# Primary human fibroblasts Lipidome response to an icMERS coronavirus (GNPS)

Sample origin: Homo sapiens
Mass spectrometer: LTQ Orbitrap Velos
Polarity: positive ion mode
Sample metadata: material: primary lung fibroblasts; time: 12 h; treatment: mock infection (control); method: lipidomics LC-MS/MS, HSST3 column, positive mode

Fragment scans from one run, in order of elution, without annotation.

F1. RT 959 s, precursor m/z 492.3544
<pre>
418.222(1.00)
303.182(0.69)
375.252(0.44)
362.160(0.41)
138.049(0.29)
363.274(0.23)
405.250(0.21)
361.156(0.18)
364.278(0.18)
474.283(0.16)
417.218(0.15)
364.175(0.09)
306.098(0.06)
380.276(0.05)
321.188(0.05)
106.901(0.04)
305.092(0.04)
136.052(0.03)
184.077(0.03)
474.362(0.03)
124.113(0.03)
309.749(0.02)
223.930(0.02)
259.955(0.02)
</pre>

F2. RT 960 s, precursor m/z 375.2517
<pre>
375.251(1.00)
291.194(0.99)
274.168(0.09)
318.181(0.08)
259.144(0.06)
332.233(0.03)
207.136(0.03)
</pre>

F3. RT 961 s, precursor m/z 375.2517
<pre>
291.233(1.00)
274.198(0.70)
259.178(0.31)
318.208(0.22)
317.253(0.20)
359.200(0.11)
357.277(0.10)
292.156(0.09)
331.284(0.06)
217.114(0.04)
275.193(0.04)
290.319(0.04)
301.226(0.03)
330.349(0.03)
319.249(0.03)
358.300(0.03)
</pre>

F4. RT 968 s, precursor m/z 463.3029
<pre>
447.223(1.00)
446.230(0.28)
406.330(0.21)
405.340(0.13)
455.772(0.08)
404.346(0.05)
371.290(0.05)
250.181(0.04)
448.364(0.03)
407.131(0.03)
408.269(0.03)
419.328(0.03)
429.391(0.02)
</pre>

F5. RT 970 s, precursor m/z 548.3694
<pre>
103.039(1.00)
385.274(0.62)
407.255(0.58)
120.966(0.54)
164.008(0.44)
505.232(0.37)
104.042(0.25)
278.220(0.13)
121.065(0.12)
165.091(0.11)
105.043(0.10)
279.223(0.10)
234.193(0.09)
233.190(0.08)
166.094(0.07)
277.216(0.07)
147.065(0.06)
145.998(0.06)
147.081(0.06)
122.069(0.05)
195.003(0.05)
235.196(0.04)
93.070(0.04)
95.086(0.03)
425.266(0.03)
133.101(0.03)
119.086(0.03)
148.070(0.03)
</pre>

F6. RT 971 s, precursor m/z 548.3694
<pre>
418.271(1.00)
531.416(0.86)
419.251(0.83)
505.303(0.81)
530.425(0.53)
417.266(0.29)
278.231(0.20)
235.141(0.18)
279.199(0.14)
277.209(0.14)
236.113(0.14)
209.124(0.10)
322.255(0.10)
323.234(0.09)
210.103(0.07)
425.334(0.07)
254.168(0.07)
165.060(0.06)
321.281(0.06)
237.150(0.06)
280.112(0.06)
253.159(0.05)
407.260(0.05)
166.089(0.05)
487.276(0.03)
436.464(0.03)
255.262(0.03)
164.074(0.03)
</pre>

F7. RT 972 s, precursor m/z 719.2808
<pre>
710.603(1.00)
701.335(0.95)
702.286(0.45)
675.180(0.25)
687.489(0.21)
619.732(0.17)
659.871(0.15)
692.569(0.15)
630.605(0.12)
621.523(0.11)
711.725(0.11)
657.257(0.11)
227.259(0.11)
576.836(0.10)
589.483(0.10)
639.618(0.10)
591.449(0.10)
552.690(0.09)
603.579(0.09)
371.360(0.09)
428.515(0.08)
634.311(0.08)
601.336(0.08)
688.998(0.08)
661.746(0.08)
578.741(0.07)
684.564(0.07)
581.478(0.06)
</pre>

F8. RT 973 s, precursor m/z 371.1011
<pre>
285.010(1.00)
355.070(0.56)
266.999(0.12)
299.062(0.07)
329.259(0.05)
268.979(0.04)
339.039(0.03)
281.052(0.03)
149.044(0.02)
</pre>

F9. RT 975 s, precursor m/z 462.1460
<pre>
359.029(1.00)
282.279(0.66)
341.016(0.52)
149.045(0.35)
199.169(0.30)
140.144(0.27)
135.081(0.19)
429.087(0.16)
443.308(0.15)
185.154(0.15)
349.287(0.13)
115.075(0.12)
414.923(0.12)
98.086(0.10)
299.180(0.10)
395.663(0.10)
157.825(0.09)
169.086(0.09)
230.270(0.09)
</pre>

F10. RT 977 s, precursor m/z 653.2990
<pre>
597.336(1.00)
635.355(0.27)
541.248(0.19)
579.396(0.14)
581.329(0.06)
598.337(0.04)
523.338(0.02)
644.483(0.02)
593.454(0.02)
499.358(0.02)
551.304(0.02)
</pre>

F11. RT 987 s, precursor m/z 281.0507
<pre>
263.237(1.00)
245.221(0.24)
235.199(0.12)
264.290(0.09)
221.127(0.09)
225.130(0.05)
223.188(0.05)
246.239(0.04)
207.128(0.04)
211.122(0.03)
169.093(0.03)
114.997(0.03)
179.178(0.02)
205.160(0.02)
163.187(0.02)
151.141(0.02)
</pre>

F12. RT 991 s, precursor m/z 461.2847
<pre>
135.081(1.00)
446.256(0.47)
255.118(0.35)
140.144(0.34)
123.080(0.31)
417.903(0.27)
458.834(0.26)
312.194(0.26)
306.326(0.23)
</pre>

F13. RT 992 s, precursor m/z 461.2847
<pre>
443.300(1.00)
348.371(0.59)
405.208(0.39)
401.249(0.28)
444.351(0.25)
339.160(0.16)
403.320(0.14)
387.242(0.13)
349.178(0.13)
321.250(0.12)
415.258(0.11)
329.104(0.07)
425.395(0.07)
419.248(0.07)
323.247(0.05)
322.296(0.05)
287.196(0.05)
453.269(0.05)
377.274(0.05)
255.063(0.05)
417.397(0.05)
345.229(0.05)
305.996(0.05)
333.383(0.04)
363.392(0.04)
416.411(0.04)
347.320(0.04)
399.384(0.04)
</pre>

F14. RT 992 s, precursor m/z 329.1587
<pre>
187.112(1.00)
269.190(0.27)
98.984(0.16)
268.264(0.11)
227.143(0.06)
174.992(0.03)
149.060(0.03)
199.112(0.03)
255.120(0.02)
213.127(0.02)
197.079(0.02)
</pre>

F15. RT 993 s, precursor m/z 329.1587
<pre>
187.120(1.00)
269.202(0.89)
273.174(0.38)
311.238(0.33)
253.071(0.14)
251.050(0.11)
259.275(0.08)
227.229(0.08)
213.071(0.07)
217.165(0.07)
283.200(0.06)
271.211(0.06)
312.251(0.05)
255.161(0.04)
297.330(0.03)
175.095(0.03)
189.066(0.03)
185.194(0.03)
191.112(0.03)
207.119(0.03)
301.212(0.03)
293.267(0.03)
287.225(0.02)
151.118(0.02)
181.128(0.02)
149.115(0.02)
</pre>

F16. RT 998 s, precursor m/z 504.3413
<pre>
103.039(1.00)
104.042(0.25)
375.191(0.16)
105.043(0.14)
165.091(0.13)
504.340(0.12)
121.065(0.10)
166.094(0.09)
279.222(0.09)
278.219(0.08)
209.117(0.08)
374.188(0.08)
210.121(0.06)
277.216(0.06)
122.068(0.05)
167.096(0.05)
147.065(0.04)
108.044(0.04)
234.193(0.04)
235.117(0.04)
211.123(0.03)
133.086(0.03)
235.197(0.03)
233.190(0.03)
236.120(0.03)
445.236(0.03)
148.068(0.02)
104.107(0.02)
</pre>

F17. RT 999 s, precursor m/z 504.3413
<pre>
375.241(1.00)
487.402(0.82)
374.229(0.80)
363.348(0.25)
373.234(0.24)
486.401(0.23)
361.305(0.06)
362.361(0.06)
210.107(0.05)
236.105(0.05)
209.103(0.04)
235.201(0.04)
211.190(0.04)
279.181(0.03)
281.163(0.03)
323.289(0.03)
237.189(0.03)
445.336(0.03)
165.110(0.02)
191.125(0.02)
280.210(0.02)
376.204(0.02)
322.267(0.02)
282.118(0.02)
278.336(0.02)
</pre>

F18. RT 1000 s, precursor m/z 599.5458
<pre>
487.508(1.00)
460.474(0.55)
486.555(0.11)
488.513(0.11)
348.425(0.06)
581.569(0.05)
582.440(0.04)
539.304(0.03)
140.138(0.03)
543.488(0.03)
371.256(0.02)
</pre>

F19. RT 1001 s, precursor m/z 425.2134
<pre>
407.357(1.00)
365.323(0.98)
408.447(0.19)
393.271(0.16)
366.387(0.14)
381.388(0.12)
367.343(0.12)
389.232(0.11)
369.351(0.10)
351.352(0.08)
295.289(0.06)
237.217(0.06)
379.324(0.06)
309.370(0.06)
363.396(0.05)
277.312(0.05)
347.343(0.04)
285.349(0.04)
307.334(0.04)
267.288(0.04)
305.997(0.04)
177.202(0.04)
293.200(0.04)
279.325(0.04)
269.226(0.04)
312.380(0.04)
303.373(0.04)
323.357(0.04)
</pre>

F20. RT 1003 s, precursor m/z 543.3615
<pre>
525.320(1.00)
526.456(0.72)
485.421(0.30)
508.420(0.22)
483.274(0.20)
467.287(0.18)
405.298(0.16)
511.387(0.14)
507.306(0.12)
534.447(0.11)
441.479(0.11)
411.252(0.10)
395.283(0.09)
469.420(0.09)
443.399(0.09)
423.445(0.09)
385.263(0.09)
357.249(0.08)
367.127(0.08)
470.393(0.08)
353.361(0.07)
513.289(0.07)
355.247(0.07)
465.523(0.07)
531.707(0.07)
207.773(0.07)
484.402(0.07)
453.187(0.07)
</pre>

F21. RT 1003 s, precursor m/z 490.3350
<pre>
105.070(1.00)
378.258(0.49)
377.254(0.45)
106.073(0.34)
119.049(0.11)
335.255(0.09)
140.107(0.06)
120.053(0.05)
223.130(0.05)
</pre>

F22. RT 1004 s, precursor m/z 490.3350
<pre>
378.350(1.00)
377.337(0.56)
473.381(0.34)
472.432(0.24)
335.306(0.19)
384.251(0.18)
370.288(0.11)
336.403(0.09)
383.275(0.09)
294.232(0.08)
475.405(0.07)
369.352(0.07)
455.347(0.07)
432.449(0.07)
293.226(0.05)
233.201(0.04)
234.181(0.04)
431.356(0.04)
434.411(0.04)
481.726(0.04)
427.429(0.04)
379.657(0.04)
223.233(0.04)
453.973(0.04)
363.325(0.04)
433.450(0.03)
446.401(0.03)
430.385(0.03)
</pre>

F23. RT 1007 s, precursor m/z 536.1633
<pre>
299.062(1.00)
281.051(0.57)
149.045(0.50)
415.036(0.45)
344.976(0.22)
167.055(0.16)
359.028(0.16)
221.084(0.09)
223.063(0.09)
341.018(0.08)
239.094(0.06)
326.965(0.04)
225.043(0.04)
503.107(0.03)
355.070(0.02)
147.066(0.02)
</pre>

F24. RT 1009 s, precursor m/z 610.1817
<pre>
355.070(1.00)
285.010(0.27)
221.084(0.24)
299.062(0.22)
149.045(0.17)
239.095(0.16)
281.051(0.12)
400.985(0.10)
415.037(0.10)
418.995(0.08)
167.055(0.05)
344.976(0.05)
266.999(0.03)
225.043(0.02)
489.056(0.02)
</pre>

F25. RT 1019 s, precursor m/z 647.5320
<pre>
535.529(1.00)
508.485(0.71)
600.625(0.31)
629.613(0.17)
547.444(0.17)
526.612(0.09)
460.544(0.06)
534.593(0.06)
536.618(0.05)
630.567(0.05)
576.435(0.04)
396.409(0.04)
587.423(0.03)
140.086(0.03)
601.423(0.02)
509.610(0.02)
486.553(0.02)
517.502(0.02)
</pre>

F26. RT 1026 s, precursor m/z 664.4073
<pre>
615.363(1.00)
156.989(0.27)
271.062(0.26)
647.372(0.08)
608.478(0.07)
614.012(0.04)
573.426(0.03)
385.242(0.03)
551.487(0.03)
229.068(0.03)
552.452(0.03)
501.381(0.03)
459.448(0.02)
631.705(0.02)
</pre>

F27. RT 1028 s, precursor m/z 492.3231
<pre>
380.275(1.00)
379.269(0.26)
225.146(0.06)
276.204(0.03)
226.149(0.02)
</pre>

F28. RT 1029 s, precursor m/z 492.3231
<pre>
475.348(1.00)
380.270(0.97)
379.289(0.45)
474.383(0.26)
484.098(0.08)
434.281(0.06)
457.266(0.05)
399.688(0.05)
432.248(0.04)
477.314(0.03)
460.324(0.03)
405.362(0.03)
476.275(0.02)
448.409(0.02)
462.378(0.02)
429.330(0.02)
436.329(0.02)
430.205(0.02)
</pre>

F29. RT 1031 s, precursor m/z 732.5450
<pre>
133.086(1.00)
184.073(0.32)
177.112(0.28)
117.091(0.15)
131.070(0.06)
97.101(0.04)
169.195(0.04)
175.097(0.03)
111.117(0.03)
113.132(0.03)
257.248(0.03)
221.139(0.02)
</pre>

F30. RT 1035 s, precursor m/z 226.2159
<pre>
208.159(1.00)
166.111(0.66)
141.140(0.55)
86.062(0.51)
209.173(0.35)
184.105(0.28)
168.199(0.18)
123.162(0.14)
136.063(0.12)
193.182(0.11)
125.119(0.08)
151.178(0.07)
169.106(0.07)
143.087(0.07)
170.052(0.07)
83.086(0.06)
156.119(0.06)
191.200(0.06)
134.046(0.06)
198.184(0.06)
165.167(0.05)
210.012(0.05)
124.011(0.04)
111.084(0.04)
98.085(0.03)
95.122(0.03)
96.084(0.03)
113.074(0.03)
</pre>

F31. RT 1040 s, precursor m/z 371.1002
<pre>
285.010(1.00)
355.070(0.63)
266.998(0.11)
299.062(0.07)
149.045(0.05)
268.979(0.03)
339.039(0.03)
281.052(0.03)
</pre>

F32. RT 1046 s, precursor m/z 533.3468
<pre>
515.421(1.00)
516.447(0.65)
475.440(0.46)
524.748(0.45)
392.473(0.43)
473.394(0.42)
436.856(0.36)
477.363(0.26)
508.130(0.23)
501.336(0.21)
472.245(0.17)
327.298(0.17)
514.805(0.17)
445.223(0.16)
497.508(0.15)
489.291(0.14)
421.285(0.10)
391.440(0.10)
427.668(0.10)
403.284(0.10)
422.190(0.10)
227.223(0.10)
255.274(0.09)
441.330(0.09)
483.440(0.09)
363.320(0.09)
433.295(0.09)
459.366(0.08)
</pre>

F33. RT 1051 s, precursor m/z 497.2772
<pre>
441.285(1.00)
480.459(0.37)
479.465(0.21)
442.338(0.09)
437.408(0.05)
439.381(0.04)
478.511(0.03)
325.289(0.02)
481.090(0.02)
</pre>

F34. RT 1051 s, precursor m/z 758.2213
<pre>
299.062(1.00)
359.028(0.73)
149.045(0.67)
281.051(0.56)
415.036(0.47)
341.018(0.41)
355.070(0.40)
221.084(0.37)
225.043(0.33)
184.073(0.30)
239.095(0.23)
167.055(0.20)
344.975(0.19)
429.089(0.15)
285.009(0.13)
340.003(0.08)
475.002(0.07)
503.106(0.05)
223.065(0.03)
326.964(0.03)
295.099(0.02)
</pre>

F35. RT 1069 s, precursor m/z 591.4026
<pre>
534.414(1.00)
575.498(0.44)
533.356(0.33)
574.502(0.32)
583.935(0.22)
581.203(0.07)
576.581(0.07)
532.557(0.06)
499.435(0.05)
560.606(0.05)
480.552(0.05)
548.461(0.05)
505.471(0.05)
584.619(0.04)
486.456(0.04)
487.486(0.04)
507.398(0.04)
557.490(0.03)
418.480(0.03)
556.486(0.03)
529.524(0.03)
582.118(0.03)
489.377(0.03)
479.502(0.03)
504.494(0.03)
420.395(0.03)
404.316(0.03)
511.234(0.03)
</pre>

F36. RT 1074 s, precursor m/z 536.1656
<pre>
299.062(1.00)
281.051(0.59)
149.045(0.47)
415.037(0.44)
344.977(0.21)
359.029(0.15)
167.055(0.15)
221.084(0.10)
223.063(0.10)
341.018(0.07)
239.095(0.06)
326.966(0.04)
184.073(0.03)
225.043(0.03)
503.108(0.03)
355.070(0.02)
147.066(0.02)
</pre>

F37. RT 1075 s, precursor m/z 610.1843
<pre>
355.070(1.00)
285.010(0.27)
221.084(0.25)
299.062(0.20)
239.095(0.16)
149.045(0.16)
281.051(0.12)
400.985(0.10)
415.036(0.10)
418.995(0.08)
344.977(0.05)
167.055(0.05)
266.999(0.03)
489.055(0.02)
225.043(0.02)
</pre>

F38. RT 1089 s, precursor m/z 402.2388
<pre>
385.284(1.00)
384.260(0.80)
318.244(0.68)
367.316(0.24)
342.314(0.13)
373.388(0.09)
339.364(0.09)
325.194(0.09)
312.263(0.08)
280.295(0.08)
374.404(0.07)
283.312(0.07)
317.179(0.07)
157.069(0.06)
276.259(0.05)
346.305(0.05)
365.767(0.05)
279.283(0.05)
356.419(0.05)
343.137(0.05)
313.358(0.05)
301.253(0.04)
302.272(0.04)
305.104(0.04)
371.314(0.04)
189.128(0.04)
286.138(0.04)
141.149(0.04)
</pre>

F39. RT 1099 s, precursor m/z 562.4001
<pre>
553.580(1.00)
544.363(0.56)
545.475(0.56)
281.234(0.12)
475.321(0.11)
450.460(0.09)
527.480(0.08)
554.501(0.07)
502.103(0.07)
282.305(0.06)
530.351(0.06)
552.427(0.05)
526.834(0.05)
516.504(0.05)
518.490(0.05)
532.072(0.05)
546.350(0.05)
423.440(0.05)
432.249(0.05)
509.461(0.04)
504.522(0.04)
499.224(0.04)
363.098(0.04)
462.266(0.04)
401.233(0.04)
486.430(0.04)
457.251(0.04)
413.232(0.03)
</pre>

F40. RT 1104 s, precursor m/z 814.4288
<pre>
797.635(1.00)
255.260(0.28)
703.462(0.19)
629.629(0.09)
796.684(0.06)
419.304(0.02)
</pre>

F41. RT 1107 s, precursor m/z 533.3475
<pre>
515.389(1.00)
477.267(0.80)
436.653(0.42)
516.431(0.41)
497.570(0.38)
475.480(0.27)
392.770(0.27)
507.852(0.23)
524.902(0.22)
473.341(0.21)
511.481(0.20)
347.286(0.17)
421.392(0.15)
199.187(0.15)
289.310(0.15)
498.595(0.14)
403.458(0.14)
453.823(0.13)
419.481(0.12)
308.269(0.12)
215.228(0.12)
474.548(0.12)
489.458(0.11)
323.163(0.11)
449.312(0.11)
508.992(0.10)
304.751(0.10)
445.010(0.10)
</pre>

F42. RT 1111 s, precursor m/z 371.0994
<pre>
98.097(1.00)
286.010(0.81)
356.070(0.38)
285.010(0.36)
315.233(0.35)
283.263(0.25)
354.246(0.07)
189.129(0.07)
300.063(0.06)
267.998(0.06)
134.103(0.05)
109.101(0.05)
202.123(0.04)
212.153(0.04)
176.112(0.04)
101.061(0.04)
105.870(0.03)
</pre>

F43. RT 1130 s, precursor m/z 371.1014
<pre>
285.010(1.00)
355.070(0.57)
266.999(0.13)
189.127(0.12)
137.023(0.09)
161.096(0.07)
299.062(0.06)
190.135(0.06)
325.141(0.05)
281.049(0.04)
149.045(0.04)
268.978(0.04)
149.060(0.03)
167.055(0.02)
</pre>

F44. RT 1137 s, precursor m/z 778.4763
<pre>
729.360(1.00)
271.023(0.82)
156.935(0.61)
229.129(0.17)
385.292(0.13)
761.663(0.13)
687.462(0.11)
457.398(0.07)
760.536(0.06)
573.425(0.06)
499.052(0.05)
343.165(0.05)
593.743(0.04)
613.331(0.04)
459.295(0.04)
730.155(0.03)
615.490(0.03)
511.367(0.03)
693.595(0.03)
403.325(0.03)
571.343(0.03)
231.148(0.03)
289.244(0.02)
743.637(0.02)
345.302(0.02)
517.426(0.02)
</pre>

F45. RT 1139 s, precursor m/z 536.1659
<pre>
299.062(1.00)
281.051(0.59)
149.045(0.51)
415.037(0.44)
344.976(0.20)
359.029(0.16)
167.055(0.15)
221.084(0.11)
223.064(0.10)
341.018(0.08)
239.095(0.07)
326.966(0.04)
225.043(0.04)
503.108(0.03)
147.066(0.02)
355.069(0.02)
</pre>

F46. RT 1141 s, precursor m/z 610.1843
<pre>
355.070(1.00)
285.010(0.30)
221.084(0.26)
299.062(0.22)
149.045(0.17)
239.095(0.16)
281.051(0.12)
415.037(0.10)
400.985(0.10)
418.996(0.07)
167.055(0.05)
344.977(0.05)
266.999(0.03)
225.043(0.03)
133.086(0.02)
489.055(0.02)
373.080(0.02)
</pre>

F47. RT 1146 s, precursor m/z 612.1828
<pre>
357.068(1.00)
355.070(0.63)
356.071(0.37)
221.084(0.29)
149.045(0.25)
285.010(0.23)
287.007(0.20)
299.062(0.19)
239.095(0.18)
301.059(0.14)
402.983(0.14)
417.035(0.13)
286.010(0.11)
223.080(0.09)
283.048(0.09)
281.051(0.09)
222.085(0.09)
420.993(0.09)
241.091(0.08)
300.063(0.07)
167.056(0.06)
151.041(0.05)
240.096(0.04)
400.982(0.04)
282.053(0.04)
401.984(0.04)
346.975(0.04)
491.054(0.03)
</pre>

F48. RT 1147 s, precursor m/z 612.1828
<pre>
357.055(1.00)
355.058(0.50)
356.072(0.35)
579.055(0.12)
595.362(0.10)
594.499(0.07)
281.128(0.06)
373.142(0.06)
371.131(0.05)
220.996(0.05)
593.809(0.03)
223.072(0.03)
283.142(0.03)
552.357(0.02)
600.692(0.02)
554.535(0.02)
555.220(0.02)
</pre>

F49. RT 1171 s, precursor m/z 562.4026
<pre>
544.525(1.00)
545.432(0.64)
502.431(0.40)
504.477(0.29)
543.559(0.28)
475.475(0.24)
503.512(0.21)
526.425(0.20)
550.925(0.20)
450.459(0.19)
527.516(0.18)
518.513(0.17)
433.530(0.15)
516.584(0.14)
517.572(0.14)
306.069(0.14)
123.124(0.12)
499.384(0.11)
515.464(0.11)
474.659(0.11)
239.022(0.10)
489.391(0.10)
509.549(0.10)
553.932(0.10)
498.254(0.10)
476.349(0.10)
461.445(0.09)
362.093(0.09)
</pre>

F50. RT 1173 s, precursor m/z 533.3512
<pre>
515.474(1.00)
477.229(0.36)
516.394(0.33)
473.264(0.29)
475.394(0.27)
514.586(0.21)
421.325(0.21)
445.444(0.21)
392.457(0.17)
524.917(0.14)
489.359(0.11)
508.961(0.10)
497.532(0.10)
420.357(0.09)
414.856(0.08)
435.657(0.08)
417.663(0.08)
237.231(0.07)
522.404(0.06)
403.363(0.06)
271.341(0.06)
277.232(0.06)
457.290(0.06)
431.378(0.06)
343.296(0.05)
471.522(0.05)
269.275(0.05)
526.138(0.05)
</pre>

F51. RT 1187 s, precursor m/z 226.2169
<pre>
167.176(1.00)
208.142(0.53)
141.133(0.32)
166.203(0.29)
100.080(0.23)
209.249(0.19)
184.143(0.11)
198.188(0.10)
122.164(0.06)
179.216(0.06)
155.189(0.05)
168.212(0.05)
96.058(0.04)
141.899(0.03)
196.172(0.02)
</pre>
